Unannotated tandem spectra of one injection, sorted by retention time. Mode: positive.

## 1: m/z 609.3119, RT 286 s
73.029 9
89.059 18
102.066 11
120.080 100
124.078 7
133.085 19
144.077 15
146.060 31
164.072 10
177.108 13
180.102 51
180.138 59
181.106 11
181.140 8
188.100 10
203.079 15
208.133 43
221.091 93
222.098 19
301.152 7
303.171 35
327.208 10

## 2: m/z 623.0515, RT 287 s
289.945 5
331.954 6
351.961 7
393.971 15
395.969 7
413.976 10
415.972 11
455.990 16
475.994 21
477.990 37
478.986 5
540.006 100
541.010 9
558.016 30

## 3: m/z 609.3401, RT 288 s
73.028 4
89.063 3
120.080 23
124.076 4
133.087 11
146.058 4
151.112 3
163.114 3
177.108 4
180.101 100
180.138 6
181.105 12
182.078 6
208.131 10
221.091 18
287.136 4
301.163 4
303.170 53
304.180 3
428.215 3
482.228 5
484.243 10

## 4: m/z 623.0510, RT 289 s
125.991 5
291.938 4
331.955 10
351.959 5
353.957 4
393.971 19
413.976 13
415.972 12
455.987 18
457.981 7
475.994 21
477.990 33
540.007 100
541.009 10
558.019 33
559.020 4

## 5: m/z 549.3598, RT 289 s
89.060 15
102.066 17
118.064 12
120.080 17
133.091 15
163.112 13
164.070 42
165.052 14
177.109 11
180.137 100
182.080 15
203.082 14
208.132 64
221.093 21
299.176 88
300.184 98
301.187 40
302.187 14
371.198 13
424.261 20
425.263 31
426.272 21

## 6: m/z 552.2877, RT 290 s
89.059 11
98.059 18
110.060 11
118.065 19
120.079 19
121.100 12
133.099 14
151.111 13
164.070 24
180.138 100
181.143 14
182.081 34
186.053 14
203.082 15
208.134 37
221.090 20
299.174 17
300.181 47
301.187 14
371.197 23
424.260 11
549.347 15

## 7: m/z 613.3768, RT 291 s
73.028 7
80.053 10
87.041 6
89.060 7
102.066 8
133.088 9
144.076 15
146.092 7
177.109 7
180.102 100
181.104 25
221.138 7
254.146 4
303.172 12
315.069 6
315.166 4
468.160 4

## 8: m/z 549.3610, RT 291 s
98.062 14
120.080 18
133.088 10
138.092 13
163.111 10
164.070 37
177.100 16
180.139 100
181.139 10
182.082 20
203.079 19
208.131 69
221.090 10
222.094 13
299.179 27
300.182 57
301.188 13
371.197 20
424.260 16
425.264 21
547.329 10
549.353 11

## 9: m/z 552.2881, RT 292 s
73.029 8
89.059 9
98.061 12
118.065 11
120.079 20
133.100 11
151.112 10
164.070 18
165.055 14
180.138 100
181.139 10
182.080 11
186.054 8
203.081 10
208.131 42
209.138 12
221.093 16
300.184 28
301.181 10
371.202 14
424.256 12
549.330 10

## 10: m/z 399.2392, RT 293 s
83.085 5
105.046 3
107.049 54
107.077 3
108.051 4
108.080 35
109.083 4
126.090 6
150.090 27
166.088 6
168.101 100
169.103 6
180.103 3
212.107 3
214.125 4
233.162 6
272.128 38
273.127 7
274.141 8
275.177 5
293.184 3
396.324 3

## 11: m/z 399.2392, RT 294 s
97.067 6
107.049 63
108.080 51
126.091 15
150.091 19
168.101 100
169.103 16
213.119 6
224.066 5
251.085 5
272.128 26
273.133 6
274.136 7
293.181 14
393.037 6

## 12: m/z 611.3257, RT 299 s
120.080 82
121.085 10
146.059 16
164.070 10
166.085 11
168.101 13
175.087 7
177.102 17
180.102 24
182.154 42
183.153 8
203.084 6
210.148 54
211.151 6
221.091 100
222.090 14
273.173 5
293.187 6
329.220 9
430.233 9
431.242 6
609.342 13

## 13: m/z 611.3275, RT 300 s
103.054 9
118.064 8
120.080 100
121.085 9
146.060 23
166.087 13
168.101 9
177.103 9
180.101 12
182.153 47
183.157 7
203.082 9
210.148 41
211.150 5
221.092 89
222.096 5
275.174 4
293.186 4
329.221 8
355.201 6
430.236 8
431.258 3

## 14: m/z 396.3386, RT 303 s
109.063 100
126.128 96
206.063 73
245.106 72

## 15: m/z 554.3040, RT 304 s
98.059 5
118.066 8
120.079 10
121.085 4
135.116 9
146.058 4
147.121 3
164.070 19
165.055 4
165.127 9
177.101 6
182.083 13
182.153 100
183.162 4
186.055 4
203.082 14
210.149 42
211.152 10
221.090 19
222.094 4
355.199 9
373.209 22

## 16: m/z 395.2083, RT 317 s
79.057 6
106.064 6
107.049 96
108.051 8
110.059 7
152.070 17
153.075 7
200.096 7
201.139 5
216.121 7
217.136 7
226.120 8
229.132 100
230.138 26
254.131 6
261.153 7
271.142 16
272.125 11
273.129 8
274.126 9
289.156 95
290.157 12

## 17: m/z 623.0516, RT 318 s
289.943 4
290.926 4
291.936 4
331.951 11
351.960 7
353.955 5
373.964 5
393.970 11
395.966 6
413.980 13
415.968 10
455.986 22
457.983 10
475.993 18
477.991 30
478.982 4
540.006 100
541.006 10
558.016 29
559.019 5

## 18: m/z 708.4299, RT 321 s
72.082 100
198.190 52
240.109 48
292.115 90
301.154 72
448.545 49
449.183 54
455.230 54
463.235 49
466.208 70
467.216 85
483.231 48
545.336 78
666.378 53
705.407 81

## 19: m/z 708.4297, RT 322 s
129.101 18
146.058 60
147.063 24
222.182 21
223.190 17
245.129 22
310.174 77
311.178 47
336.154 25
421.192 23
427.230 18
438.213 23
449.185 35
450.167 15
455.224 14
456.233 35
457.229 27
466.204 79
467.212 20
494.195 19
705.400 100
706.406 42

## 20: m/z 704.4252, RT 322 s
72.081 13
84.081 24
120.079 13
129.101 27
146.058 69
222.185 12
245.127 12
250.172 12
274.152 63
285.134 13
310.176 100
311.179 17
336.154 14
395.235 37
396.232 29
411.198 12
449.183 16
455.230 79
456.235 33
466.205 15
644.003 16
645.020 14

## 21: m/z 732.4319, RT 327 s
72.080 20
80.946 16
136.079 20
140.080 17
146.059 29
222.185 41
260.137 18
321.148 16
367.164 24
421.189 25
449.183 46
466.206 100
467.213 27
483.230 41
484.247 19
687.379 17
730.394 38

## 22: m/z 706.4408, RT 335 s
72.081 17
84.079 9
129.103 15
146.059 52
147.063 10
224.199 31
245.133 9
252.193 11
274.154 8
291.148 8
293.149 8
310.175 100
311.180 16
336.157 22
337.161 10
397.247 27
398.250 11
410.210 7
438.205 8
455.231 54
456.225 14
644.019 8

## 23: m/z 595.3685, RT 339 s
124.074 4
126.090 2
166.085 2
180.101 100
181.105 13
303.170 25
304.171 6
305.185 5
343.163 1
345.180 3
470.259 4
471.267 2

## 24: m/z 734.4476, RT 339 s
146.057 46
438.214 27
450.190 23
466.214 100
673.421 23
689.406 21
717.411 25
732.406 35

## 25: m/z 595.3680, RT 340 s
124.075 3
180.101 100
181.105 12
303.169 26
304.172 5
305.186 6
345.177 2
470.267 8
471.271 2

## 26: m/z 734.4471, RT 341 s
237.110 34
449.191 31
466.214 100
717.412 33
732.409 30

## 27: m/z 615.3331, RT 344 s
148.073 9
202.084 41
313.157 18
315.166 100
316.165 7
325.154 5
326.159 7
327.166 45
520.468 5

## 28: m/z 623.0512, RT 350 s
289.941 5
329.954 5
331.956 10
351.962 5
393.971 18
413.975 11
415.973 13
455.988 16
457.983 7
475.991 23
477.987 35
540.006 100
541.007 11
558.016 36
559.018 5

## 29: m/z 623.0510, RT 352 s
289.943 6
331.953 7
351.962 7
393.973 16
413.976 12
415.973 17
455.989 19
457.982 7
475.993 17
477.988 35
540.007 100
541.009 11
558.016 38

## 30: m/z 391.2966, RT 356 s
81.068 18
105.068 16
107.085 26
109.101 19
133.101 27
145.101 94
146.104 16
147.116 25
149.131 30
159.117 26
161.132 25
171.115 24
185.131 17
199.148 35
200.153 18
201.165 37
213.162 25
215.177 17
227.178 24
309.257 100
310.267 17
355.266 27

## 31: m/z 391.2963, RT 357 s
91.052 16
95.084 15
105.069 20
107.085 17
121.100 16
133.101 29
145.101 100
147.115 15
149.131 40
159.115 27
161.132 21
171.116 15
173.132 19
185.132 25
199.148 53
201.163 30
213.165 32
215.179 18
309.259 81
310.260 35
337.254 21
355.264 49

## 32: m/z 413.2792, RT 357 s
65.004 91
135.115 100

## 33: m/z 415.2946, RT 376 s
95.081 30
109.101 43
119.085 27
149.131 27
181.123 24
201.162 32
209.079 31
235.169 43
247.175 38
357.280 100
358.284 43
413.237 62

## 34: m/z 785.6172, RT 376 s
195.140 1
215.178 2
243.210 2
261.184 1
275.198 1
321.259 3
339.267 10
340.271 2
357.279 100
358.283 30
359.287 4
375.289 8
376.286 2

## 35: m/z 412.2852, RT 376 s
119.086 8
135.115 9
138.065 10
151.108 11
189.163 11
193.082 7
193.121 12
201.164 9
203.177 7
215.183 13
220.936 7
221.158 7
229.202 8
247.170 12
275.198 15
301.211 9
339.126 7
339.264 14
357.281 100
358.282 24
395.235 8
410.184 8

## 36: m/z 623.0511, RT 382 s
269.936 5
289.939 5
331.953 8
351.960 4
353.952 6
393.970 19
413.978 14
415.970 13
455.989 16
475.992 18
477.990 31
478.989 5
540.006 100
541.009 9
558.018 40

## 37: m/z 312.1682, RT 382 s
91.057 5
93.069 7
103.056 15
112.075 9
115.052 8
119.084 6
131.046 7
135.042 7
136.071 5
138.090 6
141.070 100
142.073 9
143.082 5
159.079 5
169.065 68
170.065 14
197.059 26
199.076 24
227.069 13
228.069 6

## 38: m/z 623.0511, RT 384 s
289.947 4
331.954 8
351.963 5
353.958 5
393.971 17
413.977 13
415.975 9
455.988 18
457.984 5
475.993 20
477.989 33
478.985 4
540.006 100
541.010 12
558.018 26

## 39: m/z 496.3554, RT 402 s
90.977 5
104.107 27
105.108 6
109.100 5
123.041 6
124.998 13
166.062 7
184.072 100
185.076 14
198.969 6
251.135 9
293.139 5
313.274 10

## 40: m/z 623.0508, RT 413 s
274.929 4
289.939 5
290.926 5
291.937 5
331.957 11
351.959 11
353.953 7
373.964 5
391.982 4
393.971 15
395.966 5
413.976 13
415.977 14
455.987 20
457.980 5
475.995 22
477.991 36
478.996 4
540.007 100
541.009 11
558.016 39

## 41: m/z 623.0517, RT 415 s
289.944 6
331.952 10
351.961 6
393.971 17
395.966 4
413.977 13
415.970 13
455.988 15
457.979 5
475.992 23
477.987 35
540.005 100
541.007 10
558.019 36
559.017 5

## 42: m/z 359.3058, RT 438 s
67.054 22
79.054 21
81.069 53
83.086 13
91.054 18
93.070 39
95.085 93
107.085 100
109.101 42
119.086 35
121.100 58
123.115 14
133.101 28
135.117 74
145.100 12
147.116 27
149.132 68
161.132 12
163.147 27
177.164 12
189.163 13
203.177 15

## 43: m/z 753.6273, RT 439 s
135.116 4
149.131 6
163.147 5
177.162 5
181.120 4
191.179 3
195.137 5
205.195 3
209.154 5
223.168 5
235.171 3
237.182 4
245.227 3
249.182 10
263.198 4
277.219 3
323.277 9
341.284 18
342.286 3
359.294 100
360.298 26
361.302 3

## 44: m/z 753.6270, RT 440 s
113.058 5
115.078 5
123.117 5
135.114 14
137.131 5
149.132 10
151.110 10
163.147 10
177.164 9
183.138 5
195.138 15
209.152 4
218.201 4
245.222 6
249.187 6
263.205 8
267.121 4
323.272 15
341.279 15
342.284 6
359.293 100
360.297 40

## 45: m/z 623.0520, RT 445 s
289.943 6
331.951 9
351.959 6
352.942 5
393.973 14
395.968 5
413.978 11
415.982 9
455.986 12
457.981 6
475.992 19
477.989 31
478.984 5
540.006 100
541.011 11
558.018 38
559.016 4

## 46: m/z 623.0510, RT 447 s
289.943 5
331.953 10
333.953 4
351.958 8
373.966 4
393.972 18
395.964 5
413.978 13
415.969 13
455.988 16
457.981 5
475.994 19
477.988 43
478.994 5
540.006 100
541.010 8
558.017 42
559.016 6

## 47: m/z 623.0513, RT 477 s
269.938 11
274.932 5
289.942 6
331.952 13
351.961 11
373.962 6
393.970 14
413.979 10
415.973 16
455.987 14
457.980 4
475.994 20
477.989 45
478.992 6
540.006 100
541.007 13
558.017 29
559.018 5

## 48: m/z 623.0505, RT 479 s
269.940 5
331.955 7
351.958 6
393.972 13
413.976 8
415.972 16
455.989 16
475.997 16
477.990 36
478.990 8
540.006 100
541.008 13
558.019 34

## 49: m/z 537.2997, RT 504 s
83.059 14
123.080 22
158.965 15
193.089 13
200.952 14
249.110 22
256.262 16
270.112 14
277.187 15
291.156 15
335.186 13
436.262 17
438.297 25
508.245 18
509.293 100
510.301 24
522.265 22

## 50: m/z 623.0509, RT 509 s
269.936 6
289.947 5
329.954 4
331.958 10
351.958 8
352.943 6
393.973 14
395.970 6
411.978 4
413.980 11
415.975 13
455.986 13
457.980 7
475.993 22
477.988 36
478.988 5
540.006 100
541.009 9
558.016 33

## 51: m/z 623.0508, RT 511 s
290.927 4
331.956 4
351.957 4
353.959 5
373.960 4
393.969 17
395.964 4
413.974 10
415.977 13
455.986 17
457.990 6
475.995 19
477.990 38
478.985 5
540.006 100
541.010 10
558.018 30

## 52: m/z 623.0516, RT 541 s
125.990 5
331.958 8
351.958 10
373.964 5
393.972 18
413.974 18
415.973 11
455.984 16
457.984 8
475.995 17
477.990 38
478.984 5
540.007 100
541.010 12
558.014 32
602.017 4

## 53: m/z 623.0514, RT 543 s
123.041 5
289.942 4
331.951 13
351.959 4
373.974 6
393.972 20
411.980 5
413.974 15
415.975 17
455.988 19
475.995 23
477.987 31
478.996 7
540.005 100
541.009 11
558.017 27

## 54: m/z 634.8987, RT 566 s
103.015 7
123.040 6
158.969 9
191.101 6
197.079 7
226.951 16
294.870 6
295.157 9
362.848 6
362.930 6
631.467 5
633.151 100
633.343 15

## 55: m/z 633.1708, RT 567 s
157.099 68
177.088 54
184.889 69
193.083 54
195.101 100
197.079 85
209.078 79
226.956 72
237.109 60
252.875 70
255.125 76
267.120 82
307.151 54
327.141 57
347.293 51
631.490 74

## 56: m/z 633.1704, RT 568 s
90.977 83
123.041 60
151.074 64
158.966 77
159.041 45
181.080 55
184.887 43
195.096 62
226.955 100
237.109 71
251.124 47
252.879 52
277.142 51
294.864 65
295.118 49
407.211 50
495.228 44
517.401 47
527.447 44
631.460 47

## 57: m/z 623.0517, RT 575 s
123.043 4
125.991 7
137.060 5
204.973 5
237.108 5
269.936 6
289.945 6
291.934 7
331.953 7
352.945 6
353.959 5
373.961 4
393.969 18
413.978 15
415.971 15
455.989 13
458.002 5
475.995 21
477.989 31
540.006 100
541.008 16
558.017 27

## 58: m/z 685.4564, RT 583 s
123.042 59
138.060 37
178.097 36
193.079 52
200.952 39
207.096 43
216.921 86
226.950 100
235.130 33
253.110 39
269.132 71
293.135 49
351.172 32
683.386 43
683.537 56

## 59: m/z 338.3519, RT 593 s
67.054 28
69.070 100
71.085 31
79.054 44
81.070 54
83.085 100
85.101 26
86.060 31
93.069 59
95.085 88
97.064 64
97.101 79
100.075 58
107.085 68
109.101 37
111.079 57
111.116 28
114.090 37
121.101 63
125.096 30
135.116 47
149.131 29

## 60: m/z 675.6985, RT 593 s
81.069 4
97.100 3
109.098 2
111.116 5
123.041 3
135.117 5
137.135 3
139.149 5
142.121 3
177.165 3
184.166 3
198.185 3
200.950 4
226.215 3
240.231 3
254.249 3
303.305 15
304.308 5
321.315 21
322.318 4
338.342 100
339.344 21

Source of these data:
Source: Homo sapiens
MS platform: maXis
Sample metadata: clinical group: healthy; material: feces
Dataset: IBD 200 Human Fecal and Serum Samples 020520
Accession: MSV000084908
